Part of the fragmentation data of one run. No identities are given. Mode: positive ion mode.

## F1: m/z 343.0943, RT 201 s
161.0760:11 203.1678:8 237.0885:9 240.2560:9 243.0392:16 255.2008:8 260.9625:100 277.2936:18 281.1480:9 282.1746:90 283.1174:15 285.0699:19 297.2589:11 307.1903:13 309.1875:17 311.0527:8 325.1378:79 326.2349:13

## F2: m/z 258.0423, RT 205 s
194.0102:7 195.0134:10 196.0056:100 258.0424:40

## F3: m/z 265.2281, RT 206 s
176.1324:61 177.1261:20 183.0963:10 192.1353:100 206.1193:5 220.1572:38 247.1460:4

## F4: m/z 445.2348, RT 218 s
121.1042:29 309.0667:48 319.2481:46 327.1949:32 333.2315:66 339.3902:47 343.1895:58 359.2931:54 360.1889:56 363.2989:33 372.8549:35 387.2245:79 399.1825:51 409.2442:55 417.1394:29 426.1199:28 427.3791:100 428.2068:56

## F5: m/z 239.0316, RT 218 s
72.0862:14 88.0143:100 89.0726:4 133.1277:7 134.0427:3 164.9919:8 181.0041:2 193.0235:10 211.1454:18 221.0704:9 222.1512:10

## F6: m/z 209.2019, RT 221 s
97.1171:3 121.1394:6 125.1245:5 127.1077:6 133.0907:21 135.1178:11 137.1816:3 149.0973:12 151.1573:3 163.0962:53 167.1231:20 173.1021:3 177.1763:3 179.1042:4 181.1064:23 191.0828:100 192.1289:2

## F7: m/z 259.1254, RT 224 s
99.1371:4 130.9090:6 139.0600:5 157.1104:8 159.0474:7 187.9988:16 197.1087:8 199.1278:29 201.1694:25 202.8975:19 205.2483:13 213.1210:24 217.1448:40 227.1488:6 231.1345:23 232.0177:36 241.1933:100 242.2216:45

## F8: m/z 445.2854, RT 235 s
281.1779:23 339.2344:4 369.3728:2 385.0231:4 385.9891:3 387.1913:100 387.8350:3 427.1729:10 428.1425:3 428.9872:3

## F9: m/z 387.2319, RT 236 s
105.1226:37 259.1940:8 281.2190:100 288.1604:9 293.1369:16 299.1769:13 312.9197:10 317.2672:9 326.3055:14 327.3232:14 329.2412:25 331.1827:37 341.2536:25 343.1844:11 351.2549:9 352.2541:10 355.3838:9 369.2370:89

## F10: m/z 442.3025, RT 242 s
102.9648:7 173.0696:12 217.0749:8 235.0147:8 279.0191:3 341.1075:26 425.1391:100

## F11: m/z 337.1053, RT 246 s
181.1260:11 230.2675:12 235.1720:9 237.2153:13 238.2978:17 255.2979:12 265.2406:12 273.2394:9 275.3069:15 276.3061:34 279.1372:17 283.1736:10 291.1644:19 301.2276:21 309.1474:10 318.2263:24 319.1960:100 320.1898:16

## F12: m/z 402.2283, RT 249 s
235.1263:12 258.1193:19 261.1013:8 269.9540:21 296.2100:11 303.3502:14 313.1803:10 315.3703:12 330.3159:12 342.1781:10 343.1646:16 344.1165:51 345.1832:13 356.2758:14 379.7554:11 383.3615:18 384.3525:91 385.2366:100

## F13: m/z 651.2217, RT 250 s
335.3585:13 337.1008:52 343.1132:22 357.1842:12 386.9344:11 477.3239:15 553.2774:18 579.1734:14 589.5318:14 591.1677:25 592.1016:11 593.0235:100 594.4425:13 610.6127:10 619.2352:17 620.9855:12 632.5793:38 633.3837:46

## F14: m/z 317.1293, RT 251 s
90.0574:10 101.0746:11 115.9958:11 156.1734:12 168.8933:12 187.9546:14 215.1468:13 238.9750:12 253.1965:33 271.2070:100 299.1996:19 306.9785:12

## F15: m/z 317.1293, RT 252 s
149.1438:16 150.1467:9 151.0578:11 175.1466:5 187.0582:6 191.1124:6 211.2235:6 215.1512:4 239.2032:13 243.1858:8 253.2119:19 256.3028:11 257.2863:5 258.0116:6 271.1940:100 281.1950:6 299.2198:49 300.1831:5

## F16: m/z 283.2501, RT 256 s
97.1010:3 111.1166:2 114.0910:3 116.0710:100 194.0100:22 242.1175:2 248.2464:10 266.2573:8

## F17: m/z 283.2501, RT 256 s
116.0539:100 118.0429:3 133.1387:3 163.1295:3 167.1596:6 171.0957:4 193.9503:12 199.2314:3 201.1672:4 223.1690:6 226.9642:8 241.1584:6 247.2762:12 248.2110:34 251.3107:3 255.2317:3 265.2418:38 266.2895:59

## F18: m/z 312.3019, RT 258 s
93.9756:84 102.0006:71 102.1296:83 105.8618:85 106.1063:88 116.9779:75 129.8977:78 203.8404:82 220.1638:100 254.0432:95 281.8426:86

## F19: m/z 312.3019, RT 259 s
81.0819:3 101.1239:5 140.0212:4 158.0055:7 177.0934:7 188.2150:3 212.1107:8 214.1322:4 253.3091:6 254.2070:12 267.1953:5 270.1900:5 276.1951:9 277.2206:9 280.1950:6 284.2588:7 294.1602:100 295.1810:52

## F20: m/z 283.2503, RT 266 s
97.1095:5 109.0970:4 142.0070:6 151.1935:4 167.1419:4 178.1184:4 199.2338:4 223.0742:6 224.8565:4 227.2018:4 237.2060:5 241.2374:4 247.2145:10 248.2874:61 251.1566:7 265.1826:42 266.1873:100 266.8506:4

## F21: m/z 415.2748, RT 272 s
117.0204:100 119.0584:5 219.1763:2 295.3055:4 309.1053:5 323.2742:3 327.1158:4 353.2443:3 355.2551:9 356.4340:15 357.1948:36 369.3303:3 374.0559:6 379.2822:4 380.0933:2 392.1806:4 397.1714:8 398.1488:6

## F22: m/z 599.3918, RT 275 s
166.0647:2 184.1064:52 216.0086:17 298.1166:100 302.1595:10 385.1623:23 416.2949:2 459.2630:4 460.4294:4 467.3309:21 487.4699:4 499.2950:35 581.1866:3 582.2097:3 590.4655:3

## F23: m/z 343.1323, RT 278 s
105.0337:1 132.0482:18 138.1654:1 189.0368:1 194.0104:5 224.1629:1 230.2282:1 237.2962:1 238.0355:1 240.2331:24 247.8248:1 248.2059:1 249.9917:1 322.9144:1 334.9810:1 343.1327:100

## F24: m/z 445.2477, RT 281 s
226.2254:24 226.9463:23 229.1741:63 287.2194:22 297.0270:34 299.1708:39 333.0585:69 340.2534:24 358.3792:44 373.2956:28 383.1568:26 385.0391:98 387.0789:76 399.3579:43 412.1276:25 426.4065:46 427.2704:100 428.2741:60

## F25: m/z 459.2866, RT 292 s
211.0814:8 212.0535:10 229.0688:14 230.0503:18 231.0569:11 329.1994:7 330.2120:12 331.1706:17 340.1679:8 341.1294:10 358.1675:11 359.1364:14 422.2551:4 423.2841:11 439.3590:6 440.2509:39 441.2160:100 441.8729:5

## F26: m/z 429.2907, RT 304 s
117.0264:100 277.2369:3 291.2117:2 311.2843:2 327.2398:3 330.3263:3 341.0449:4 369.1056:10 370.0410:5 370.6946:13 371.3068:30 372.8403:2 388.1804:5 393.1237:9 399.3023:2 410.3069:4 411.3121:13 412.2873:8

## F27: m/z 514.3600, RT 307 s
133.1102:3 147.0487:4 157.1549:3 177.0539:3 191.0960:5 201.1469:20 221.1230:3 235.0969:25 245.1811:21 265.2229:4 279.1386:8 323.2239:4 341.2671:3 385.2214:49 421.4717:2 495.5815:6 496.7515:18 497.3739:100

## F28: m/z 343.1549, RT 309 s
88.0644:10 163.0574:63 237.2638:10 243.1796:35 244.2072:14 255.2090:10 261.1053:44 269.1667:27 273.2767:10 283.2882:13 287.3477:16 297.3633:41 301.2238:16 309.2716:23 311.2039:23 315.1860:28 325.1906:100 326.2161:29

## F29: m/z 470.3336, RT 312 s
103.0108:10 177.1456:2 191.1139:2 201.1428:16 235.0787:12 245.1480:11 279.0452:5 341.1697:38 452.3279:7 453.2984:100 453.9132:3

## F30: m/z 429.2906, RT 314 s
117.0359:100 261.3206:2 369.3522:6 371.2527:28 393.2614:5 411.3552:3

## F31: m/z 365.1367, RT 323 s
100.0990:26 105.0858:19 241.2870:39 243.1466:34 254.1902:31 259.2027:96 261.1944:63 266.3302:28 287.3413:15 291.2347:17 303.1643:20 304.3052:19 307.3181:36 333.2880:41 337.2443:15 346.3989:43 347.2715:100 348.2592:32

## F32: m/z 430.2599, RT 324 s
117.0449:45 118.0684:18 258.2188:15 312.1606:19 324.3521:48 330.8491:23 347.2626:15 365.2385:22 370.0999:24 371.1285:39 372.1229:48 383.7876:18 394.1476:29 397.3317:15 411.4918:24 412.3189:100 413.2213:69 421.3742:47

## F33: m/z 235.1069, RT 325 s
97.0797:3 109.1306:2 118.1114:31 151.0773:11 152.0522:4 153.0916:18 155.0281:5 175.0597:8 177.0701:2 189.0486:6 193.0095:2 194.0058:100 216.2322:7 217.1039:19 218.1181:7

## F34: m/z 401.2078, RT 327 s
203.0485:5 219.2089:14 233.2512:7 234.1048:17 243.0214:6 245.2155:6 264.3181:11 265.2044:9 273.2624:6 279.2340:6 295.2106:16 301.1725:14 341.2527:16 342.2152:11 343.3705:18 357.2406:12 365.2747:38 383.3446:100

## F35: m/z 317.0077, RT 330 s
116.0531:28 118.0485:9 148.0254:100 149.0291:6 150.0211:96 158.9636:2 168.1013:3 289.2279:2

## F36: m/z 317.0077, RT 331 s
88.0491:3 116.0356:83 117.0530:4 118.0119:32 147.9667:98 149.0227:7 149.9617:100 168.0426:4 271.2039:3 281.0597:2 289.3058:7 299.2288:8

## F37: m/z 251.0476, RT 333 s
105.1433:6 123.0452:7 131.1029:6 147.1427:10 171.1523:5 175.0571:13 177.1778:10 181.2219:16 193.1409:21 195.1067:22 205.0505:5 206.2570:6 210.0238:12 215.2232:20 219.1550:8 232.0692:9 233.1221:100 233.7896:5

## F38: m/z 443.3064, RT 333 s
117.0331:100 272.2784:5 277.1006:5 299.1111:8 349.2464:12 355.2061:8 369.1652:5 383.1004:12 383.9590:22 385.1150:42 386.9080:8 389.3584:9 401.4170:9 402.2317:16 407.2288:14 411.2103:7 425.0842:39 426.3798:28

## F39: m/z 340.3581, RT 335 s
94.0208:1 138.9061:1 269.1861:1 278.1222:1 298.2181:1 303.9236:1 340.3585:100

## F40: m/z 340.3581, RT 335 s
211.2134:8 241.2353:14 258.2205:8 266.2380:8 267.1655:8 278.2480:6 279.2549:8 281.1889:8 282.0592:11 285.2648:9 296.2640:6 298.2624:22 302.2917:15 304.2774:9 308.2291:12 312.1905:9 322.1772:100 323.1956:32

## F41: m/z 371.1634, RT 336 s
111.0178:8 129.0463:59 146.9627:28 187.0871:9 241.1799:29 259.1020:100 265.2166:12 268.2964:13 283.2317:14 307.2438:9 309.3408:9 311.1334:13 315.1774:14 329.2577:10 342.9097:8 353.1913:71 354.2175:14 371.1674:11

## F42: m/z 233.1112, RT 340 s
98.9733:5 107.1183:27 113.0761:11 137.1035:16 151.1311:35 163.1541:14 171.1448:20 173.1168:33 174.1692:4 175.1653:5 177.1338:15 187.1015:10 189.1975:8 191.1199:32 195.1792:6 197.1176:4 205.2227:24 215.1034:100

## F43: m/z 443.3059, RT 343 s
117.0141:100 199.0735:3 324.3410:3 331.1037:2 355.1798:3 361.1212:2 377.2098:2 382.7209:3 385.0258:57 397.2653:2 402.1714:9 407.2682:9 410.2447:3 425.2253:17 426.2406:18 434.4655:7

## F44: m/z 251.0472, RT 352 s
89.0933:7 117.1159:6 121.1042:9 149.1576:12 155.1906:11 173.1385:6 175.1732:10 177.2035:16 181.1474:10 191.1552:17 193.1280:14 194.1922:7 195.2072:12 205.1411:13 209.0649:38 215.1089:23 223.1720:17 233.2405:100

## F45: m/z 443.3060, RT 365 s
117.0340:44 216.1909:8 317.2281:8 337.1956:100 338.3305:9 339.2726:10 350.3552:9 355.1504:61 369.2698:20 377.8797:9 379.1981:90 383.1628:25 385.0627:73 402.0366:34 407.3147:10 411.2529:49 425.2326:44 426.3728:28

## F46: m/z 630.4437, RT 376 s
147.0534:6 177.1255:8 184.9905:5 190.9923:8 221.1461:4 229.1174:24 235.0794:33 265.2086:5 273.1646:29 279.0644:11 323.2098:5 341.2749:4 367.2379:4 411.2510:4 473.2223:46 537.3170:3 572.4518:4 613.3032:100

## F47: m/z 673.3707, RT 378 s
283.1795:24 333.2769:19 475.3635:27 490.2208:18 494.7694:19 521.2481:17 573.3552:20 579.2340:71 591.2781:21 599.4848:18 613.3607:39 614.7360:39 616.0920:26 639.9768:18 642.6317:58 655.4275:100 656.4130:60 664.4460:21

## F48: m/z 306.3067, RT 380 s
91.0692:14 92.0904:7 212.2507:51 213.2270:100

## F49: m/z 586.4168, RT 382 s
133.0087:4 146.9329:4 177.0358:5 185.0615:3 190.9149:6 221.0699:6 229.0845:25 235.0066:28 265.1350:3 273.0820:26 278.9868:12 285.1367:5 323.1150:5 367.1830:4 385.2610:4 429.1390:52 568.5849:16 569.3417:100

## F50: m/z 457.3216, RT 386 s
117.0401:100 211.1163:4 229.1282:8 329.2282:4 339.1815:6 357.2798:4 396.2178:3 397.1792:6 397.8278:5 399.0759:47 416.2173:4 421.3286:6 439.2952:23 440.3395:4

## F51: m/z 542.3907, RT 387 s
132.9814:4 147.0419:5 177.0195:4 185.1516:4 191.0138:5 221.1108:3 229.1380:26 235.0294:23 265.0880:3 273.1109:23 279.0428:9 323.0250:4 341.2065:3 366.9409:2 385.1408:58 524.5729:14 525.3355:100

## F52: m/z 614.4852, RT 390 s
173.0549:13 227.1077:12 231.1230:7 233.1645:3 288.9730:4 347.1924:3 349.1708:3 596.4676:12 597.3892:100

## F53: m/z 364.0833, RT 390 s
126.0541:39 241.1745:19 260.0886:30 281.1359:39 282.2517:19 286.1435:27 290.3264:46 302.3134:100 303.2564:21 305.1615:19 318.2400:27 322.1337:91 325.3801:21 329.3845:19 332.3298:19 345.2901:28 346.3607:99 347.3216:90

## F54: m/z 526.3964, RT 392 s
227.1524:26 509.3799:100 510.0223:34

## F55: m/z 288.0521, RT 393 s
72.0900:3 106.0925:14 135.0848:3 165.0547:7 171.1509:4 206.2518:2 215.1228:4 217.0955:3 227.0293:26 232.2055:4 252.1534:3 252.8939:3 255.0506:100 255.9679:4 260.2494:18 269.2993:13 270.1976:31 271.1682:14

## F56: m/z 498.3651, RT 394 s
103.0121:6 133.0410:2 177.0808:3 185.0950:2 229.1597:20 235.0768:14 265.1024:2 273.2473:14 279.0774:4 341.1770:47 480.6832:11 481.3594:100

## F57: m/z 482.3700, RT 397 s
227.2325:27 465.2924:100 465.9473:84

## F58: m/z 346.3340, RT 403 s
82.0726:4 93.0835:5 97.0798:12 107.0653:5 109.1104:5 121.0745:22 122.0185:5 135.1449:29 149.0698:18 150.1824:4 163.0513:7 253.2768:6 254.2668:100 271.1880:12 272.2669:99 286.2725:4 328.1154:13 328.9772:4

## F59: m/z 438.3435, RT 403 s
227.2325:15 420.3341:13 421.4239:100 422.0301:38

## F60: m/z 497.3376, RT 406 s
168.0070:13 174.0591:16 255.2858:11 256.1980:12 272.2867:17 313.0929:9 360.3118:11 426.2999:81 435.1684:17 437.3100:54 441.2224:59 451.3289:13 461.3168:15 462.4248:12 469.1862:40 472.8549:11 479.1964:74 480.3203:100

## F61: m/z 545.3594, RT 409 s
104.1071:39 148.8316:10 167.9804:31 173.8728:10 182.0288:11 182.7764:10 184.0741:100 185.0773:19 231.1768:11 289.1955:21 305.3166:11 327.8423:12 402.2538:20 475.1151:12 485.2048:34

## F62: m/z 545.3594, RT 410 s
167.9734:4 184.1293:12 289.1698:3 290.1001:3 346.3969:7 389.1378:3 402.3850:13 463.2638:3 472.3335:6 485.1944:100 486.2505:11 487.1958:3 500.2390:3 503.4012:3 510.5498:5 527.4029:51 528.3937:33 529.3786:9

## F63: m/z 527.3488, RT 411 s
255.1994:45 289.1565:21 327.2036:43 328.2750:24 359.2141:8 360.3640:8 385.3978:13 386.2528:64 421.2573:7 466.3425:10 468.1960:11 469.3571:16 483.2984:14 484.2706:17 509.2914:100 510.4130:89 518.2379:11 518.9164:9

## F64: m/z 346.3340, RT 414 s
81.0733:4 109.0522:3 111.1126:6 121.1124:7 135.0977:8 136.1288:4 149.1023:3 158.1985:4 163.1293:3 216.9652:14 219.1258:100 253.2050:4 254.2059:40 272.3302:20 286.2664:3 310.1746:2 328.2145:15 329.1760:7

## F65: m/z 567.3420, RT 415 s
120.9663:5 195.0035:3 204.0038:4 222.0144:30 240.0125:3 264.0124:3 296.0367:3 346.3341:18 448.2820:11 466.2926:100 479.2760:3 535.3039:6 567.3391:18

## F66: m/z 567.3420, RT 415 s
221.9738:16 296.0026:3 448.2970:9 466.2729:100 535.2838:29 549.3205:31

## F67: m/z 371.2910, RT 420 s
128.9718:63 147.0491:32 158.8725:12 177.1893:12 228.1483:13 241.1908:33 251.2083:10 259.1427:100 265.2300:46 289.2341:14 309.3031:22 311.2959:20 313.2857:8 325.3162:20 330.2413:13 335.3521:12 353.2781:92 354.7461:20

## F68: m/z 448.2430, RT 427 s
259.2632:6 290.0975:12 340.2521:9 343.1501:6 348.8453:40 359.2219:7 390.2783:19 391.0187:8 395.2234:7 403.0903:9 404.4863:18 405.3236:8 407.0690:6 420.2518:6 429.1154:7 430.1966:100 431.3288:82 439.8169:98

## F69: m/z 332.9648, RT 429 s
136.1384:29 146.1303:8 151.0971:7 166.1175:10 167.0407:100 187.1163:11 198.2463:9 213.2177:9 249.2944:13 255.2664:10 257.1342:24 273.3398:12 277.3100:16 285.1997:23 286.1236:7 287.3011:11 297.3204:18 315.2225:34

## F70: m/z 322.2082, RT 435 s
91.0093:4 93.8953:5 105.0700:100 106.0734:89 107.0766:22 114.9709:6 133.8672:5 147.1733:6 184.1989:5 211.0647:8 227.1344:5 313.9939:6

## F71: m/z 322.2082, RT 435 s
105.0288:40 106.0397:42 107.0544:10 121.0135:19 121.9724:22 123.0060:6 197.0295:28 198.0454:75 199.0332:65 226.0845:4 227.0522:4 304.9784:100

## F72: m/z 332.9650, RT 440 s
119.0458:6 123.1565:4 153.1333:4 166.9784:6 191.0980:54 197.0523:5 209.1306:4 228.1268:9 231.2132:4 233.1920:5 247.2365:4 255.1807:60 258.2759:7 259.1103:5 273.2524:100 301.2913:4 314.2976:6 315.3613:48

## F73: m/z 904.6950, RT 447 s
173.0779:8 231.0848:51 233.1137:12 289.0008:25 291.0458:17 347.0563:20 349.1254:11 367.1089:7 405.2125:11 407.2065:7 425.2405:8 465.2165:5 483.3085:4 523.3423:7 599.3190:8 885.5037:6 886.8329:45 887.5988:100

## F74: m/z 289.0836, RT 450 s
106.0734:25 124.1317:7 133.1373:6 153.9876:8 173.1448:6 189.1590:17 191.9810:10 194.1733:9 222.2754:11 229.2561:9 233.2864:10 243.2579:50 248.1201:8 253.2162:91 255.1091:84 257.2268:6 271.2250:100 272.1081:69

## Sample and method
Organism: Homo sapiens
Mass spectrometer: LTQ Orbitrap Velos
Run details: strain: HEK293T-ACE2; material: cells; treatment: mock infection
Study: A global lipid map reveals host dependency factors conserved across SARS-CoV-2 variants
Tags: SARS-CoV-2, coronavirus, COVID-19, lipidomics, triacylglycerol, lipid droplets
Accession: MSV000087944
